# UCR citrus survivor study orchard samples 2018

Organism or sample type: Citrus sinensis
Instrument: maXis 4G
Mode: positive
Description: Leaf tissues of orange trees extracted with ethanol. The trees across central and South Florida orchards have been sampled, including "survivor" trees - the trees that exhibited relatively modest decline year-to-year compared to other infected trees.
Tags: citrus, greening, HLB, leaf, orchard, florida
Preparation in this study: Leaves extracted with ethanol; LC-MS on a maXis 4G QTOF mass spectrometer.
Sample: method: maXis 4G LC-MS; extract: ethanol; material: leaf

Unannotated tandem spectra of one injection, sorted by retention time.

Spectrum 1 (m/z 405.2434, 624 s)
Vs [60-100%]: 405.2433. S [25-60%]: 243.1013. M [5-25%]: 227.0701. W [0-5%]: 189.0548; 199.0764; 203.0714; 211.0760; 213.0538; 228.0749; 241.0832; 244.1052; 281.1190; 335.1307; 373.2179; 374.2286; 403.2300.

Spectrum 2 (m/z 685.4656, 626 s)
Vs [60-100%]: 685.4698. S [25-60%]: 267.0605. M [5-25%]: 175.1070; 203.0697; 217.1230; 230.0825; 249.1087; 291.1228; 317.2100; 325.2156; 349.2081; 427.2814; 427.3178; 428.2875; 682.4536; 682.5038; 683.2898; 683.4486.

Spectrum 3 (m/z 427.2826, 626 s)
Vs [60-100%]: 325.2148. M [5-25%]: 326.2181; 427.2817. W [0-5%]: 425.3783.

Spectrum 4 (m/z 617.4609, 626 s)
Vs [60-100%]: 617.4588. W [0-5%]: 115.0799; 161.1316; 165.0721; 166.0485; 176.0799; 203.1790; 213.1261; 217.1194; 224.1051; 232.0993; 266.0890; 381.2054; 396.2478; 614.4476; 615.3788; 615.4209; 615.4582.

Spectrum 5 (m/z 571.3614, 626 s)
Vs [60-100%]: 217.1215. S [25-60%]: 345.2415. M [5-25%]: 81.0305; 85.0658; 125.0591; 159.1229; 189.0556; 218.1251; 243.1703; 289.1765; 360.2232; 371.2537; 372.2549; 412.2508; 471.2532; 568.4899; 569.3690; 571.3608.

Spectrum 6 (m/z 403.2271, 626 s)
Vs [60-100%]: 189.0528; 243.1015; 403.2259. S [25-60%]: 161.1337; 255.1023. M [5-25%]: 123.1179; 131.0498; 159.1151; 199.0339; 201.1646; 203.0701; 273.0678; 305.1178; 323.1717; 334.1270; 335.1263; 336.1145; 361.1927.

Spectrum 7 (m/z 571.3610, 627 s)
Vs [60-100%]: 217.1184. S [25-60%]: 125.0570; 345.2418. M [5-25%]: 81.0292; 133.0993; 161.1322; 166.0509; 243.1689; 263.1628; 289.1792; 331.1881; 346.2468; 360.2186; 361.2325; 551.4565; 568.4913; 569.3839; 571.3613.

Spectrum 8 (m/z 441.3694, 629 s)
Vs [60-100%]: 441.3640. M [5-25%]: 109.1014; 119.0827; 123.1182; 137.1312; 189.0554; 191.1801; 249.1848; 403.1890; 423.3614; 439.1965; 439.2418. W [0-5%]: 91.0568; 107.0855; 123.0439; 189.1678; 190.1740; 245.0753.

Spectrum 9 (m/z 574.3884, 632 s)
Vs [60-100%]: 396.2531. S [25-60%]: 121.0289; 166.0498; 217.1198; 397.2563; 574.3907. M [5-25%]: 121.1017; 150.0551; 161.1310; 167.0533; 218.1209; 289.1763; 328.1921; 331.1875; 345.2402; 360.2268; 361.2339; 556.3852.

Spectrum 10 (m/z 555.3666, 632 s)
Vs [60-100%]: 218.1261; 335.1229; 338.1045; 429.3002; 555.3614. S [25-60%]: 162.1380; 166.0461; 201.1238; 217.1196; 229.0832; 289.1762; 310.1100; 327.1649; 331.1882; 361.2329; 363.2725; 381.2066; 552.3737.

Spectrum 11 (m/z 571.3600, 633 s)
Vs [60-100%]: 217.1202. S [25-60%]: 121.0275; 166.0492; 289.1797; 345.2401. M [5-25%]: 81.0303; 125.0562; 161.1330; 218.1228; 243.1709; 290.1826; 331.1927; 346.2465; 361.2313; 371.2605; 396.2578; 412.2502; 571.3644.

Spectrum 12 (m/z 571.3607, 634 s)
Vs [60-100%]: 217.1208. S [25-60%]: 289.1773; 360.2278; 361.2324. M [5-25%]: 81.0313; 121.0280; 161.1337; 162.0625; 166.0493; 218.1239; 243.1737; 290.1810; 331.1886; 332.1869; 345.2406; 362.2438; 497.3282; 571.3636.

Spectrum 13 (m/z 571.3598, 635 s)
Vs [60-100%]: 217.1196. S [25-60%]: 289.1764; 345.2402; 360.2288; 361.2372. M [5-25%]: 81.0305; 125.0562; 162.0654; 218.1209; 243.1707; 291.1510; 331.1867; 346.2411; 359.2316; 362.2375; 371.2520; 569.3683; 571.3655.

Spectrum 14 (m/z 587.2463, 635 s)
Vs [60-100%]: 587.2469. M [5-25%]: 121.0298; 125.0585; 243.1731; 327.1565; 345.2403; 584.4289; 585.4200. W [0-5%]: 95.0867; 173.0934; 256.2133; 261.1808; 266.0856; 346.2374; 358.3007; 361.2396; 424.2420; 584.3467.

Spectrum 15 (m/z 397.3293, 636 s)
Vs [60-100%]: 397.3298. M [5-25%]: 93.0726; 97.1066; 107.0098; 121.0274; 150.0564; 166.0518; 177.0522; 230.0864; 251.1774; 253.1942; 257.0685; 349.0658; 379.1775; 381.3179; 388.9617; 395.2062; 395.3320.

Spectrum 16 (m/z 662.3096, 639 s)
Vs [60-100%]: 662.3089. S [25-60%]: 500.1676. M [5-25%]: 131.0497; 184.0118; 188.0317; 217.1196; 228.1361; 229.0857; 255.0903; 256.0930; 268.0702; 345.2359; 407.2460; 432.1062; 484.1735; 501.1741; 659.2993; 659.4542.

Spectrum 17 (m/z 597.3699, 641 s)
Vs [60-100%]: 597.3687. M [5-25%]: 93.0679; 105.0697; 119.0854; 133.1043; 146.0590; 160.0621; 161.0703; 161.1345; 198.0963; 211.0885; 265.0997; 277.0981; 351.1689; 419.2374; 579.3509; 580.3648; 595.3296.

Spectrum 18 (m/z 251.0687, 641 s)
Vs [60-100%]: 251.0719. M [5-25%]: 137.0508; 139.0038; 155.1200; 159.1145; 168.0380; 193.1248; 203.8766; 227.0689; 234.1257; 235.1288. W [0-5%]: 173.1296.

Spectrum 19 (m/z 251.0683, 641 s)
Vs [60-100%]: 251.0682. M [5-25%]: 84.9634; 123.0458; 158.9808; 179.0742; 184.1236; 191.0729; 195.0687; 205.1610; 207.0863; 218.0760; 249.2202. W [0-5%]: 176.9877; 182.0921.

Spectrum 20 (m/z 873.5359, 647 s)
Vs [60-100%]: 873.5365. M [5-25%]: 161.1339; 265.0867; 291.1022; 319.0956; 439.1158; 440.1227; 459.2148; 508.1836; 619.2678; 633.3964; 727.4448; 728.4362; 745.4449; 761.4851. W [0-5%]: 189.0533; 292.0998; 747.4625.

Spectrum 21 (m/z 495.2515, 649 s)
Vs [60-100%]: 495.2545. S [25-60%]: 335.1264. M [5-25%]: 265.0822; 267.1046; 336.1341; 493.3537. W [0-5%]: 133.0625; 133.1019; 209.0440; 233.0750; 237.1101; 251.0893; 280.1327; 283.1168; 335.0511; 369.1890; 447.3117; 493.3106.

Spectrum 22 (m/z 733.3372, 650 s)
Vs [60-100%]: 313.1439. M [5-25%]: 215.0721; 245.0833; 257.0806; 259.0951; 271.0978; 314.1475; 381.2088; 733.3331. W [0-5%]: 179.0364; 217.1224; 229.0868; 233.0795; 243.1086; 258.0848; 337.2737; 403.1945; 729.5124.

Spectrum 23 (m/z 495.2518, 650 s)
Vs [60-100%]: 265.0802; 267.1009; 495.2500. S [25-60%]: 266.0891; 335.1274; 493.3445. M [5-25%]: 123.0430; 125.0537; 169.1278; 185.0585; 192.2242; 213.0576; 218.0844; 251.0799; 271.0652; 283.0960; 476.2405; 493.3020.

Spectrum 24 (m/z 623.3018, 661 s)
Vs [60-100%]: 381.2074; 623.3016. S [25-60%]: 245.0757; 257.0786; 299.0616; 313.1440. M [5-25%]: 281.0501; 285.0085; 295.1383; 355.0750; 371.0957; 382.2133; 555.2318; 556.2386; 567.2348; 620.4429; 621.3650; 621.4664.

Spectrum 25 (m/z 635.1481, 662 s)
Vs [60-100%]: 633.1528. S [25-60%]: 633.4849; 635.1493. M [5-25%]: 250.1578; 310.1065; 338.1006; 587.2595; 589.2693; 633.2932. W [0-5%]: 217.1162; 313.2733; 339.1050; 632.4474; 632.4819.

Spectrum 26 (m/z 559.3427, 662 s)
Vs [60-100%]: 381.2065. S [25-60%]: 382.2114. M [5-25%]: 241.0881; 283.0939; 325.1438; 339.1599; 353.2119; 383.2108. W [0-5%]: 269.0802; 326.1478.

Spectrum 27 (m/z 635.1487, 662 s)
Vs [60-100%]: 633.1520; 633.4846. S [25-60%]: 338.1018; 633.2976; 635.1532. M [5-25%]: 177.0906; 229.0846; 250.1599; 310.1080; 311.1072; 313.2719; 339.1055; 390.1369; 587.2454; 589.2671; 590.2897. W [0-5%]: 235.1305; 364.2284.

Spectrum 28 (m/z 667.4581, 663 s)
Vs [60-100%]: 667.4572. S [25-60%]: 345.2383; 665.4146. M [5-25%]: 121.0292; 125.0527; 229.0850; 243.1712; 271.1005; 281.0728; 317.2079; 333.2062; 373.2400; 389.2305; 599.4240; 664.4720; 665.3405; 665.4522. W [0-5%]: 611.4647.

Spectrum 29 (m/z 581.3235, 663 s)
Vs [60-100%]: 403.1919. S [25-60%]: 404.1881; 581.3269. M [5-25%]: 121.0273; 161.1319; 262.1091. W [0-5%]: 93.0695; 159.1169; 177.1286; 215.0566; 326.1394; 361.2297; 391.2170; 405.1893; 481.4536; 579.3431.

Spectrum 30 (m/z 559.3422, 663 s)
Vs [60-100%]: 381.2072. S [25-60%]: 382.2115. M [5-25%]: 325.1418; 339.1580; 559.3349. W [0-5%]: 241.0873; 245.1188; 283.0978; 313.1462; 353.2140; 383.2210.

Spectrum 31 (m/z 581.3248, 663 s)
Vs [60-100%]: 403.1878. S [25-60%]: 404.1933; 581.3223. M [5-25%]: 537.3198; 579.3101. W [0-5%]: 121.0306; 175.1099; 177.1285; 203.1833; 215.0539; 274.0691; 291.2286; 327.1491; 349.1422; 361.1281; 405.1992; 534.2802; 579.4269.

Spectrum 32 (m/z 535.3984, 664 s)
Vs [60-100%]: 535.3961. S [25-60%]: 532.3625; 532.8577. M [5-25%]: 281.0756; 281.2959; 371.1010; 533.3593; 533.8661. W [0-5%]: 137.0285; 163.0783; 223.1274; 275.1568; 307.1527; 308.0411; 313.2739; 328.1920; 351.2312; 533.2331.

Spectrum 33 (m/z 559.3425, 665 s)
Vs [60-100%]: 381.2083. S [25-60%]: 227.0324; 382.2107. M [5-25%]: 161.1336; 254.0880; 255.1042; 257.0802; 259.0986; 271.0971; 313.1463; 325.1438; 327.1502; 339.1599; 363.2552; 394.2358; 481.3743; 515.3217; 557.4044.

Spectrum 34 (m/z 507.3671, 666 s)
Vs [60-100%]: 507.3656. M [5-25%]: 195.1046; 251.0673; 281.0807. W [0-5%]: 95.0845; 175.0394; 177.1242; 187.0389; 213.0583; 229.0805; 229.1391; 251.1323; 255.2964; 265.0834; 282.0834; 445.3594; 467.3593; 470.9879.

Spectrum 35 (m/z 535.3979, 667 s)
Vs [60-100%]: 497.2662; 535.3975. S [25-60%]: 498.2722; 533.3905. M [5-25%]: 121.0325; 123.0412; 161.0991; 171.0025; 187.1543; 275.1702; 281.0813; 282.2786; 283.2758; 379.1866; 437.3439; 532.8610; 533.2612; 533.4480.

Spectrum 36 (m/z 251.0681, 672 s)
Vs [60-100%]: 251.0688. M [5-25%]: 85.0626; 116.9721; 121.0615; 186.0612; 194.9468; 216.1664; 229.0886; 234.1264; 235.9165.

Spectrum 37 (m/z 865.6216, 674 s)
Vs [60-100%]: 865.6225. M [5-25%]: 641.5189. W [0-5%]: 121.0271; 159.1150; 161.1332; 166.0499; 217.1265; 227.0311; 241.0892; 265.0853; 267.0650; 281.1365; 413.3727; 427.3578; 459.2113; 584.1700; 863.4520; 863.5429.

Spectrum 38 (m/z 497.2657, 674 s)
Vs [60-100%]: 497.2661. M [5-25%]: 197.0770; 251.0586; 267.1003; 335.1266; 336.1273; 441.2004. W [0-5%]: 135.0893; 147.1170; 160.1208; 205.0494; 211.0969; 213.1284; 453.3571; 488.2335; 494.5719; 495.2679; 495.3254.

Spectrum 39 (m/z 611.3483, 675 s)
Vs [60-100%]: 593.3407; 594.3400; 611.3528. S [25-60%]: 119.0848; 457.2047; 525.2722; 609.3511. M [5-25%]: 121.1001; 135.1194; 161.1311; 219.1743; 349.1349; 396.2522; 426.1931; 439.1953; 440.2078; 526.2825; 595.3619.

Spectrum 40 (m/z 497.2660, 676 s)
Vs [60-100%]: 497.2679. S [25-60%]: 335.1220; 495.2611. M [5-25%]: 137.0610; 189.0589; 229.0826; 237.1026; 243.1093; 259.1295; 267.1020; 273.0643; 277.1363; 338.3515; 339.0990; 468.3565; 494.2527; 495.3436; 495.4217.

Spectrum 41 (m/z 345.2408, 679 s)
Vs [60-100%]: 81.0309; 125.0573; 243.1702. M [5-25%]: 121.0987; 135.1145; 143.0646; 149.1225; 162.9135; 163.1467; 176.0443; 217.0869; 244.0586; 244.1333; 244.1742; 245.0784; 267.9012; 299.1083; 343.1776.

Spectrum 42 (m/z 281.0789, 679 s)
Vs [60-100%]: 281.0778. M [5-25%]: 81.0689; 109.1061; 119.0828; 149.1432; 167.0695; 173.0931; 184.1727; 197.0024; 213.8937; 222.0818; 225.0700; 225.1217; 227.8691; 240.2753; 252.1282; 257.9696; 264.2324.

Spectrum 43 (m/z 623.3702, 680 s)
Vs [60-100%]: 403.1898; 623.3710. M [5-25%]: 404.1912; 581.3254; 621.3049; 621.3628. W [0-5%]: 123.0397; 162.1401; 169.0918; 217.1270; 229.0832; 403.1389; 405.1909; 459.2130; 460.2135; 561.2844; 579.3002; 621.4458.

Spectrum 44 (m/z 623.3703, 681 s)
Vs [60-100%]: 403.1885; 623.3718. M [5-25%]: 404.1941; 405.1959; 621.3470; 621.4598. W [0-5%]: 93.0668; 217.1188; 255.1155; 269.1429; 325.1308; 327.1584; 421.2013; 581.3282; 582.3143; 620.3676; 620.4979; 621.4249.

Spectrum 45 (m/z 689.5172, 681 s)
Vs [60-100%]: 689.5181. M [5-25%]: 229.0850; 687.4781. W [0-5%]: 151.0605; 169.0034; 197.0873; 215.0689; 230.0937; 238.1145; 285.1891; 313.0860; 349.2000; 385.3214; 417.2776; 438.3389; 685.3828; 686.4714; 686.6017.

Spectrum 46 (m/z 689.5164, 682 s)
Vs [60-100%]: 689.5163. M [5-25%]: 229.0855. W [0-5%]: 217.1189; 231.1012; 245.1166; 259.1072; 285.1875; 293.1382; 345.2188; 349.1944; 349.2437; 361.2334; 397.4209; 429.2963; 515.7465; 686.4637; 687.3684; 687.4774.

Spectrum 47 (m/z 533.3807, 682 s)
Vs [60-100%]: 533.3798. M [5-25%]: 221.1143; 495.2982. W [0-5%]: 177.0601; 181.1014; 201.1630; 223.0947; 229.0898; 275.0842; 276.0997; 277.1383; 282.2815; 345.2401; 496.3138; 531.2483; 531.3571; 531.4049; 531.4446.

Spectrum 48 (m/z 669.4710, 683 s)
Vs [60-100%]: 669.4696. M [5-25%]: 125.0573; 135.1152; 203.0697; 333.2011; 335.2166; 337.2712; 345.2404; 389.2299; 666.4775; 667.3764; 667.4342. W [0-5%]: 177.0855; 195.1034; 243.1638; 351.2617; 387.2338; 625.3894.

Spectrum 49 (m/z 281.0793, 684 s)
Vs [60-100%]: 281.0817. M [5-25%]: 83.0871; 90.9774; 97.0979; 98.0999; 99.0784; 107.0861; 125.0608; 131.0871; 157.1381; 165.1598; 184.1531; 185.1340; 210.9041; 216.1522; 220.1033; 239.0890; 279.1628.

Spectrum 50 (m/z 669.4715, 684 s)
Vs [60-100%]: 669.4720. S [25-60%]: 345.2361. M [5-25%]: 160.0477; 163.1450; 211.1490; 217.1178; 229.0868; 243.1703; 333.2023; 335.2207; 337.2762; 349.1455; 389.2356; 625.3831; 626.3913; 666.4772; 667.3870; 667.4540.

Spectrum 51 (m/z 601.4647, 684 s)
Vs [60-100%]: 601.4670. S [25-60%]: 598.4476; 599.4501. M [5-25%]: 83.0488; 147.0437; 345.2398; 521.3969. W [0-5%]: 100.0728; 119.0894; 123.0799; 125.0547; 184.1216; 185.1299; 213.1664; 381.2051; 539.4128; 540.4091; 599.3864.

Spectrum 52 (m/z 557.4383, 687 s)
Vs [60-100%]: 557.4388. W [0-5%]: 83.0842; 121.0270; 135.1177; 163.0752; 166.0498; 221.1133; 223.0609; 255.0452; 275.1627; 280.0570; 338.1020; 339.1088; 396.2499; 536.2214; 554.2258; 555.2086; 555.2693.

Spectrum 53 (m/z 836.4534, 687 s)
Vs [60-100%]: 269.1174; 396.2542. S [25-60%]: 166.0497; 173.0958; 189.0553; 397.2576; 441.2071. M [5-25%]: 121.0276; 150.0547; 155.0854; 174.0996; 267.1033; 270.1210; 328.1917; 347.1290; 398.2567; 442.2078. W [0-5%]: 163.1485.

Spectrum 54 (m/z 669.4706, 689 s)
Vs [60-100%]: 669.4703. S [25-60%]: 333.2046. M [5-25%]: 334.2086; 345.2406; 389.2283; 429.3733. W [0-5%]: 81.0302; 149.1357; 243.1019; 243.1750; 244.1715; 335.2118; 337.2728; 346.2455; 390.2337; 450.3488; 666.4734; 667.4703.

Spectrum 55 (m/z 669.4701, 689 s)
Vs [60-100%]: 669.4706. M [5-25%]: 333.2046; 337.2758; 345.2424; 389.2312. W [0-5%]: 107.0870; 145.0931; 229.0967; 244.0588; 272.0585; 334.2064; 335.2137; 338.2761; 346.2506; 390.2330; 429.3732; 666.4733; 667.4554.

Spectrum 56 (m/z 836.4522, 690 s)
Vs [60-100%]: 269.1181; 396.2546. S [25-60%]: 166.0500; 173.0951; 189.0542; 397.2557; 441.2063. M [5-25%]: 121.0282; 150.0547; 155.0858; 174.1009; 199.1122; 267.1027; 270.1202; 281.1191; 328.1897; 347.1286; 442.2087.

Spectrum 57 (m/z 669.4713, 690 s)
Vs [60-100%]: 669.4720. M [5-25%]: 333.2063; 345.2383; 389.2318. W [0-5%]: 107.0868; 125.0588; 163.1484; 217.1194; 243.1714; 273.0599; 334.2104; 337.2766; 346.2451; 429.3721; 451.3462; 625.4037; 667.4600; 667.5091.

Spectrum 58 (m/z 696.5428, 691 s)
Vs [60-100%]: 262.2507. S [25-60%]: 516.4776; 696.5450. M [5-25%]: 123.0410; 123.1194; 133.1052; 161.1354; 227.0326; 250.2520; 263.2515; 264.2620; 280.2600; 517.4795; 534.4836; 573.4847; 693.3483; 694.4755; 694.5110.

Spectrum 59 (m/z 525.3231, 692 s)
Vs [60-100%]: 525.3213. W [0-5%]: 107.9718; 198.0881; 213.0616; 225.0607; 237.1105; 265.0855; 266.0888; 267.1034; 281.0767; 387.2451; 491.3211; 505.3597; 522.4059; 522.5909; 522.6342; 523.2471; 523.3082.

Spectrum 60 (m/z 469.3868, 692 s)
Vs [60-100%]: 469.3871. W [0-5%]: 145.1013; 153.0915; 161.1331; 165.0903; 177.0942; 203.0322; 219.0334; 243.1013; 295.1515; 298.1229; 325.1667; 337.1579; 379.2758; 407.2146; 407.2660; 467.2287; 467.3674.

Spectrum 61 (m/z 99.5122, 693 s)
Vs [60-100%]: 88.0044; 97.0089. S [25-60%]: 98.0000. M [5-25%]: 78.9969; 84.9452.

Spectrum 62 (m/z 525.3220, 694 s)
Vs [60-100%]: 525.3218. W [0-5%]: 83.0864; 116.0694; 121.1026; 237.1093; 242.0740; 265.0824; 277.1379; 299.0844; 311.1377; 332.0418; 337.0931; 397.2706; 473.3203; 522.5978; 523.3127; 523.3835; 523.5811.

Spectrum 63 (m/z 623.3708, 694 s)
Vs [60-100%]: 403.1880; 623.3719. M [5-25%]: 404.1927. W [0-5%]: 421.1975; 621.3061.

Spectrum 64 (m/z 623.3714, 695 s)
Vs [60-100%]: 403.1880; 623.3710. S [25-60%]: 404.1929. W [0-5%]: 405.1967.

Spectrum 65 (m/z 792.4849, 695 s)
Vs [60-100%]: 121.0277; 792.4807. S [25-60%]: 172.0794. M [5-25%]: 121.1021; 122.0312; 133.1012; 135.1152; 166.0493; 185.0851; 186.0907; 189.0898; 311.1859; 312.1968; 328.1913; 396.2511; 559.4052; 736.5331; 775.4728.

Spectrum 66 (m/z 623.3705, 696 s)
Vs [60-100%]: 623.3710. S [25-60%]: 403.1884. M [5-25%]: 404.1923. W [0-5%]: 405.1962.

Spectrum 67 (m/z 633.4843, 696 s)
Vs [60-100%]: 633.4846. S [25-60%]: 631.4737. M [5-25%]: 239.1842; 257.1868; 337.2701; 613.4844; 614.4583; 615.4797; 630.4578. W [0-5%]: 161.1370; 197.0797; 334.1092; 359.2603; 404.3553; 419.1755; 517.3770; 561.4204; 616.4855.

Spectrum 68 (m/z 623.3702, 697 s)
Vs [60-100%]: 403.1881; 623.3721. M [5-25%]: 404.1928; 621.3138. W [0-5%]: 191.1089; 405.1928; 620.2969; 621.3497; 621.4367.

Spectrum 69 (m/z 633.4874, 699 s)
Vs [60-100%]: 633.4827. S [25-60%]: 631.4752. M [5-25%]: 119.0825; 169.0976; 181.0797; 185.1308; 187.1275; 197.0786; 229.0847; 260.1687; 339.2927; 347.2554; 476.3759; 506.4382; 613.4905; 615.4825; 630.4658; 631.2990.

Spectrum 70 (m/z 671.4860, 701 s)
Vs [60-100%]: 671.4903. M [5-25%]: 175.1192; 277.1385; 335.2211; 338.1154; 345.2444; 349.1515; 668.3769; 669.3334; 669.4659. W [0-5%]: 161.1339; 243.1730; 317.1172; 333.2130; 346.2512; 349.2037; 391.2455; 424.2287.

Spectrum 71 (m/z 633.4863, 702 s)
Vs [60-100%]: 633.4862. S [25-60%]: 631.4684. M [5-25%]: 133.0989; 136.0842; 137.1032; 169.0979; 173.0959; 199.1496; 234.1096; 237.1134; 238.1621; 244.1480; 269.1358; 309.1674; 602.4722; 630.3347; 630.4562; 631.3292.

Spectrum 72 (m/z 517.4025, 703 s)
Vs [60-100%]: 517.4034. W [0-5%]: 77.0430; 123.0425; 139.0781; 168.1181; 193.1088; 198.1742; 229.0872; 230.1035; 241.0850; 243.0723; 243.1210; 243.1468; 243.1676; 253.1082; 259.0929; 515.2444; 515.3986.

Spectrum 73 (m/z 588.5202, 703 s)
Vs [60-100%]: 570.5126; 588.5238. S [25-60%]: 264.2675; 282.2793; 571.5157. M [5-25%]: 81.0310; 81.0712; 93.0717; 119.0869; 217.1194; 243.1712; 259.0993; 265.2560; 300.2892; 345.2419; 535.4930; 552.5021; 586.4304.

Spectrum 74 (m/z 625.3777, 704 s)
Vs [60-100%]: 625.3768. M [5-25%]: 623.3575; 623.4698. W [0-5%]: 115.0882; 119.0844; 122.0686; 123.0374; 145.0715; 147.1185; 210.0858; 217.0970; 403.2000; 404.1862; 459.1986; 606.4724; 622.3659; 623.1989; 623.4294.
